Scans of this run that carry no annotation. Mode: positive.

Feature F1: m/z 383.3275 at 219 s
strong (>30%): 383.326 323.228 322.989
medium (5-30%): 339.035 322.955 278.983 271.151 218.960 172.981 130.932 88.114
weak (<5%): 365.338 341.228 320.916 256.961 236.934 234.973 218.921 133.095

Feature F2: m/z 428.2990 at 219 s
strong (>30%): 428.298
medium (5-30%): 299.152 277.213 271.153 133.085 102.127 88.114
weak (<5%): 367.989 367.874 289.896 209.116 165.094 121.063 100.114

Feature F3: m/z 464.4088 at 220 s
strong (>30%): 447.288 447.126 429.368 423.319 165.090 74.099
medium (5-30%): 464.404 429.397 205.126 181.028 171.137 88.112 74.109
weak (<5%): 429.125 429.093 69.076 69.068

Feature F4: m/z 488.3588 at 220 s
strong (>30%): 471.320 443.267 88.110
medium (5-30%): 471.340 367.951 165.094 133.084
weak (<5%): 98.098

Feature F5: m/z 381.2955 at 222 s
strong (>30%): 381.296
medium (5-30%): 321.007 260.958 258.976 214.993 172.944 154.934
weak (<5%): 320.971 238.084 88.111

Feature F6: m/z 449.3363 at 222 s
strong (>30%): 449.335 59.062
weak (<5%): 389.240 388.946 88.112

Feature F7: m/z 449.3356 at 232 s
strong (>30%): 449.336 59.063
weak (<5%): 407.259 154.933

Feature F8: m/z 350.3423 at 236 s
strong (>30%): 350.346 308.220
medium (5-30%): 333.017 88.114 84.084
weak (<5%): 333.006 225.096 182.148 168.135 112.078

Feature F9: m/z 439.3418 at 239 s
strong (>30%): 439.348 258.953
medium (5-30%): 351.326
weak (<5%): 318.996

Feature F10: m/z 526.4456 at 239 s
strong (>30%): 526.443 88.113
medium (5-30%): 100.115
weak (<5%): 327.201

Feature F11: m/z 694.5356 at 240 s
strong (>30%): 579.534
medium (5-30%): 694.530 407.271
weak (<5%): 253.256

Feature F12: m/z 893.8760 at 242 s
strong (>30%): 885.364
medium (5-30%): 807.325 767.289
weak (<5%): 886.419 886.387 886.369 885.422

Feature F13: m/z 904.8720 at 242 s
strong (>30%): 887.372
medium (5-30%): 904.864 888.373 886.368 885.365 809.328 769.293
weak (<5%): 768.291 691.248

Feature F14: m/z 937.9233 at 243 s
strong (>30%): 886.370 885.369
medium (5-30%): 937.937 903.386 902.412 902.357 886.408 768.298 88.113
weak (<5%): 767.311 767.272 729.282

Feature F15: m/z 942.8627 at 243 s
strong (>30%): 942.862 904.332 885.369
medium (5-30%): 934.848 904.836 904.369 904.306 886.350 807.282 767.291
weak (<5%): 934.335 885.328 119.085 59.063

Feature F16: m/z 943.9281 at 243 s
strong (>30%): 905.346 886.363 885.369
medium (5-30%): 943.932 940.403 935.348 905.319 904.868 904.835 902.410 886.406 689.230 59.064
weak (<5%): 905.391 903.420 903.386 887.372 887.347 807.342 807.314 767.276

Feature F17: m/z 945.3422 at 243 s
strong (>30%): 907.340 886.373 885.365
medium (5-30%): 907.380 905.356 887.362 808.329 768.255 59.064
weak (<5%): 807.334 729.280

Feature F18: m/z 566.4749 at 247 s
strong (>30%): 566.476 88.113
medium (5-30%): 479.381 369.348
weak (<5%): 419.348 391.304 369.366 361.245 335.247 133.103

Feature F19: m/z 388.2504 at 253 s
strong (>30%): 371.314 129.055
medium (5-30%): 371.233 259.188 241.178 147.065
weak (<5%): 328.081 177.108 101.055

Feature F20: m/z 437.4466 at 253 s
strong (>30%): 437.444 392.286 377.199 256.965 150.025 149.024
medium (5-30%): 419.238 402.342 392.313 391.290 377.277 316.991 280.168 279.155 261.150 168.038 167.038 113.132 100.115 88.113
weak (<5%): 354.194 262.146

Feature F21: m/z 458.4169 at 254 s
strong (>30%): 458.414 398.296 88.113
medium (5-30%): 441.367 286.165

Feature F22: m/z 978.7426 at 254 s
strong (>30%): 978.742
medium (5-30%): 961.718 943.705 663.467 588.391 307.262
weak (<5%): 961.754 663.510 663.440 587.494 587.410 587.381 469.345 351.294 307.287 145.087

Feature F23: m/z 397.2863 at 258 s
strong (>30%): 338.964 337.103 336.955 336.918 314.139 310.179 285.165 276.947 276.920 274.953 256.965 216.953 173.040 155.033 88.110
medium (5-30%): 380.194 379.306 336.975 232.898 214.911 102.130 98.975

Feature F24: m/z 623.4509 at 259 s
strong (>30%): 623.459
medium (5-30%): 563.293 563.228 545.268 59.064
weak (<5%): 605.325 605.209 563.392 563.145 558.277 540.267 536.325 527.233 519.241 517.205 443.085 413.264 412.914 233.110 233.077

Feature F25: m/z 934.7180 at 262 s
strong (>30%): 934.724 619.443
medium (5-30%): 917.750 917.677 899.687 307.264
weak (<5%): 917.645 841.590 629.323 575.405 469.336 313.185 301.250

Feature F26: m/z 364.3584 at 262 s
strong (>30%): 364.359
medium (5-30%): 83.089
weak (<5%): 243.981 201.113 100.078 69.068

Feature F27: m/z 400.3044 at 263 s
strong (>30%): 383.275 271.154 88.113
medium (5-30%): 383.297 355.183 327.201 323.333 180.978 177.112 165.094 133.085 121.071 89.062 73.028
weak (<5%): 339.980 337.997 121.061 59.064

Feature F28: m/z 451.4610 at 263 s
strong (>30%): 391.268 368.174 102.128 88.114 59.064
medium (5-30%): 331.041 286.873 282.176 60.085

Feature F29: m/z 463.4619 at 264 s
strong (>30%): 463.461
medium (5-30%): 446.441 390.371
weak (<5%): 445.374 445.196 430.096 428.260 403.095 390.395 380.227 380.184 342.015 324.326 307.298 289.284 249.113 207.034 148.069 123.116 88.114 59.063 58.068

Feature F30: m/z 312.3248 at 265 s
strong (>30%): 312.326 239.150 183.102
medium (5-30%): 267.146 133.084 121.066 73.030
weak (<5%): 295.226 295.194 295.173 295.133 270.147 235.111 211.098 177.110 169.068 154.084 133.091 130.123 127.089 89.061 57.073

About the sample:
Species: Homo sapiens
Study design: Study of how chronic exercise training and an acute exercise session affect metabolic risk factors and adipose tissue in overweight adults. Adipose tissue was sampled before and one hour after a 1 h exercise session. Pooled plasma, lipid standards and experiment pools serve as controls.
Material: subcutaneous adipose tissue
Method: QTOF positive mode
Treatment: one hour after acute exercise
Title: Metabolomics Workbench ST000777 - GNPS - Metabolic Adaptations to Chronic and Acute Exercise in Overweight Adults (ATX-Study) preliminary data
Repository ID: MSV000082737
